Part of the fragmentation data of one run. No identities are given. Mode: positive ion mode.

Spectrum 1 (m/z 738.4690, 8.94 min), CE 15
737.456 (11), 737.473 (7), 737.497 (11), 737.964 (9), 738.469 (999), 738.789 (26), 738.804 (10)

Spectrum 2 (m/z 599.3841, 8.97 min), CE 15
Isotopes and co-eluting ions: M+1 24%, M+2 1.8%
598.038 (6), 598.375 (8), 599.384 (999)

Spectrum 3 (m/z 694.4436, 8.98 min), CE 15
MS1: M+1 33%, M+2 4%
693.435 (5), 693.471 (8), 694.444 (999), 694.766 (10)

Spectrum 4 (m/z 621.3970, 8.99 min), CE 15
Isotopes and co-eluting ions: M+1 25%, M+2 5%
620.389 (7), 621.397 (999), 621.634 (6)

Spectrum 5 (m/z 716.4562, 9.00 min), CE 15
715.442 (12), 715.951 (5), 716.227 (5), 716.456 (999)

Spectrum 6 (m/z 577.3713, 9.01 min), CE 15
577.371 (999)

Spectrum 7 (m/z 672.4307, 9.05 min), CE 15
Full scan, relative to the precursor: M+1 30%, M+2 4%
672.431 (999)

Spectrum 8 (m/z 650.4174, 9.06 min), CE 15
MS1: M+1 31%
650.070 (6), 650.418 (999), 650.739 (10)

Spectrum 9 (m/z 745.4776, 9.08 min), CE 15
184.073 (7), 745.477 (999)

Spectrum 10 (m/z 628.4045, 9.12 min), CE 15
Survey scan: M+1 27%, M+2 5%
628.404 (999)

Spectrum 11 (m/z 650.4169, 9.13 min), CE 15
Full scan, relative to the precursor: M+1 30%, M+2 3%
649.411 (6), 650.417 (999), 650.740 (24)

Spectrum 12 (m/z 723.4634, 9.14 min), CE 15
722.498 (7), 723.464 (999), 723.507 (6)

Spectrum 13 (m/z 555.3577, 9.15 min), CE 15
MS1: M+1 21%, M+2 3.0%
553.673 (6), 555.357 (999)

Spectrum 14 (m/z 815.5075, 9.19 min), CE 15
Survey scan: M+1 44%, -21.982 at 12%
729.399 (11), 815.508 (999)

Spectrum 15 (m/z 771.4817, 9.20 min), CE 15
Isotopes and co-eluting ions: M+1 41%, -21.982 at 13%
685.373 (17), 686.377 (5), 771.482 (999)

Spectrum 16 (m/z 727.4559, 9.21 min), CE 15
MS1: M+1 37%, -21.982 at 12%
641.348 (25), 642.351 (8), 727.457 (999)

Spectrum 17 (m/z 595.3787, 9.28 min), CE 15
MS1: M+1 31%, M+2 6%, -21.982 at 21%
243.120 (6), 331.171 (6), 509.270 (30), 510.273 (8), 595.379 (999)

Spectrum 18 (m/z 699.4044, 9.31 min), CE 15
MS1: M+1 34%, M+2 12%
184.073 (12), 699.404 (999)

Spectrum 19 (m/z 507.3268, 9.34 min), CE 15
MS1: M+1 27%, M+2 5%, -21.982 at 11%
171.063 (5), 243.120 (5), 381.188 (10), 421.218 (12), 507.327 (999)

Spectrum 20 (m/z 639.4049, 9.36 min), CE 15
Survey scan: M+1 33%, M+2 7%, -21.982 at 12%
639.405 (999), 639.898 (5)

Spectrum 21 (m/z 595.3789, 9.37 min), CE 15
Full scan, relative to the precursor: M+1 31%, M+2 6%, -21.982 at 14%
469.239 (5), 595.379 (999)

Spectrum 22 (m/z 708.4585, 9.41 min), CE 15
89.060 (6), 708.459 (999)

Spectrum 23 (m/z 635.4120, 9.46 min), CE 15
89.060 (15), 121.065 (5), 133.086 (10), 184.072 (6), 199.095 (7), 247.206 (6), 373.216 (6), 404.240 (5), 449.463 (6), 551.344 (6), 611.371 (6), 615.365 (6), 622.392 (5), 635.412 (999)

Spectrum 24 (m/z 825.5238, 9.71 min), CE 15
89.061 (264), 101.061 (94), 133.086 (207), 184.070 (132), 184.076 (152), 418.252 (100), 519.316 (130), 636.795 (92), 700.435 (103), 709.430 (89), 732.209 (82), 765.471 (150), 771.475 (82), 777.092 (87), 797.493 (207), 800.099 (93), 804.655 (89), 811.519 (137), 812.488 (93), 812.700 (83), 825.531 (999)

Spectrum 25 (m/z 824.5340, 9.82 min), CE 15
89.060 (446), 133.086 (201), 184.073 (999), 486.291 (177), 597.111 (236), 694.224 (142), 695.418 (140), 701.754 (136), 764.461 (280), 765.472 (277), 765.492 (177), 766.467 (142), 767.495 (142), 789.964 (134), 797.504 (136), 824.541 (831)

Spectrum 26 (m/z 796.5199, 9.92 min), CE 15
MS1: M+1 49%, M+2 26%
86.097 (19), 89.061 (66), 184.072 (137), 249.154 (15), 315.176 (13), 452.022 (13), 483.294 (14), 493.966 (16), 541.584 (14), 543.995 (16), 571.050 (22), 575.487 (17), 613.450 (15), 614.626 (15), 621.378 (16), 729.578 (19), 737.446 (396), 738.449 (139), 739.447 (84), 740.453 (15), 758.555 (17), 774.587 (16), 779.467 (16), 783.487 (15), 794.900 (15), 796.513 (999)

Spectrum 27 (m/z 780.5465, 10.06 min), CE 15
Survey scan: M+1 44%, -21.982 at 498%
86.097 (30), 146.982 (80), 184.073 (145), 465.235 (31), 575.500 (145), 576.504 (72), 597.482 (458), 598.485 (221), 599.480 (17), 599.494 (22), 721.473 (372), 722.478 (170), 723.483 (45), 780.547 (999)

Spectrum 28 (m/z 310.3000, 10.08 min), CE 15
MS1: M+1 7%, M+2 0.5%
72.043 (999), 81.070 (300), 95.084 (178), 97.068 (477), 97.074 (344), 116.097 (344), 124.119 (333), 128.108 (266), 142.121 (278), 147.120 (189), 152.141 (222), 157.141 (211), 167.990 (177), 181.109 (466), 182.078 (166), 185.175 (189), 186.077 (244), 199.120 (178), 206.960 (155), 225.819 (211), 266.281 (289)

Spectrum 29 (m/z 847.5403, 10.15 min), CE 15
133.086 (79), 147.103 (72), 343.877 (75), 500.076 (109), 575.503 (139), 597.476 (99), 597.490 (123), 601.369 (82), 673.390 (71), 705.669 (72), 721.472 (208), 722.481 (77), 765.626 (84), 780.548 (726), 781.543 (118), 781.556 (185), 830.265 (98), 833.261 (114), 833.775 (101), 834.010 (76), 834.922 (105), 847.528 (999), 847.547 (601)

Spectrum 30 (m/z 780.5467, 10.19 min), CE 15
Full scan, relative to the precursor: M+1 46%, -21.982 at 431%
86.097 (19), 146.982 (92), 184.073 (103), 465.236 (25), 575.500 (161), 576.504 (60), 597.483 (467), 598.485 (187), 599.484 (17), 599.499 (29), 721.474 (350), 722.470 (94), 722.483 (118), 723.481 (33), 780.545 (999)

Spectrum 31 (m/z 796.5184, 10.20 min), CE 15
145.123 (22), 159.141 (21), 184.073 (115), 199.095 (27), 345.193 (21), 410.495 (22), 576.499 (23), 591.373 (32), 607.355 (24), 679.913 (27), 694.437 (21), 709.459 (22), 719.431 (21), 733.669 (21), 734.803 (22), 737.447 (486), 738.435 (36), 738.453 (120), 739.445 (61), 739.464 (25), 763.076 (21), 767.496 (23), 770.481 (24), 778.721 (27), 779.288 (25), 783.353 (21), 796.522 (999)

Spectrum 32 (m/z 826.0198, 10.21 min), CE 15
103.076 (89), 133.085 (108), 184.074 (84), 379.246 (137), 415.267 (107), 426.948 (123), 685.287 (87), 689.231 (117), 709.430 (84), 744.472 (152), 773.510 (109), 804.974 (111), 816.341 (87), 818.974 (89), 824.098 (84), 824.425 (114), 826.013 (999)

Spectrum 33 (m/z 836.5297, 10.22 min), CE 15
89.060 (148), 133.085 (50), 445.278 (48), 630.396 (57), 701.435 (52), 757.575 (53), 761.480 (53), 767.494 (67), 782.281 (50), 796.645 (58), 811.531 (56), 811.841 (46), 818.493 (50), 819.031 (60), 823.269 (68), 823.727 (54), 824.150 (48), 834.338 (61), 836.524 (999), 836.541 (300)

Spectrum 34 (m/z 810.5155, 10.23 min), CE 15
86.097 (93), 125.001 (68), 184.073 (999), 440.768 (31), 810.514 (85)

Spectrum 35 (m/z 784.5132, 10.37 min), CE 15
86.097 (57), 125.000 (71), 184.073 (999), 185.074 (49)

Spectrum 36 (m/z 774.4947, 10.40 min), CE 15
89.059 (869), 159.137 (218), 184.073 (999), 533.825 (215), 566.833 (230), 631.395 (268), 635.396 (222), 641.428 (218), 665.222 (302), 666.413 (351), 672.923 (237), 701.226 (283), 702.453 (227), 709.175 (208), 734.380 (234), 755.479 (251), 760.829 (208), 762.075 (334), 762.893 (244), 764.231 (245), 764.243 (251), 767.498 (323), 772.721 (232), 774.491 (403)

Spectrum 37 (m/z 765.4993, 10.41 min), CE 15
186.122 (703), 513.656 (523), 553.830 (529), 625.519 (607), 627.269 (506), 630.377 (494), 637.377 (535), 645.403 (546), 646.683 (476), 651.387 (680), 661.161 (552), 670.074 (552), 681.723 (999), 733.803 (476), 746.452 (511), 752.873 (569), 753.052 (639), 753.473 (678), 758.231 (517), 760.976 (686), 763.030 (558)

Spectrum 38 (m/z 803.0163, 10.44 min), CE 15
89.060 (481), 184.070 (244), 359.202 (273), 382.009 (240), 384.221 (212), 394.740 (220), 445.938 (294), 504.309 (214), 603.875 (322), 617.041 (207), 667.067 (304), 768.451 (320), 780.546 (218), 784.706 (318), 785.478 (279), 787.879 (216), 788.685 (290), 789.699 (209), 792.498 (281), 801.489 (358), 801.512 (271), 803.011 (999), 803.028 (449)

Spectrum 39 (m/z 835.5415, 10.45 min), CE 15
89.060 (106), 125.001 (90), 177.111 (101), 184.073 (999), 185.075 (105), 562.350 (107), 574.114 (101), 606.363 (123), 631.558 (89), 645.270 (133), 651.532 (95), 707.836 (139), 709.925 (88), 797.515 (95), 818.510 (152), 819.011 (109), 822.004 (109), 823.515 (89), 826.189 (92), 827.165 (90), 831.748 (100), 835.533 (173)

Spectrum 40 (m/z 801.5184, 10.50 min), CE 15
184.073 (999), 262.843 (464), 392.236 (488), 403.228 (819), 476.287 (440), 500.969 (483), 505.302 (460), 510.320 (454), 538.656 (535), 615.903 (493), 660.398 (478), 665.420 (726), 736.593 (611), 743.460 (436), 745.470 (730), 766.045 (587), 773.881 (545), 785.471 (715), 785.727 (753), 790.890 (767), 798.727 (909), 799.878 (671), 799.896 (867), 799.999 (507), 801.511 (951)

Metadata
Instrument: Waters SYNAPT G2-S
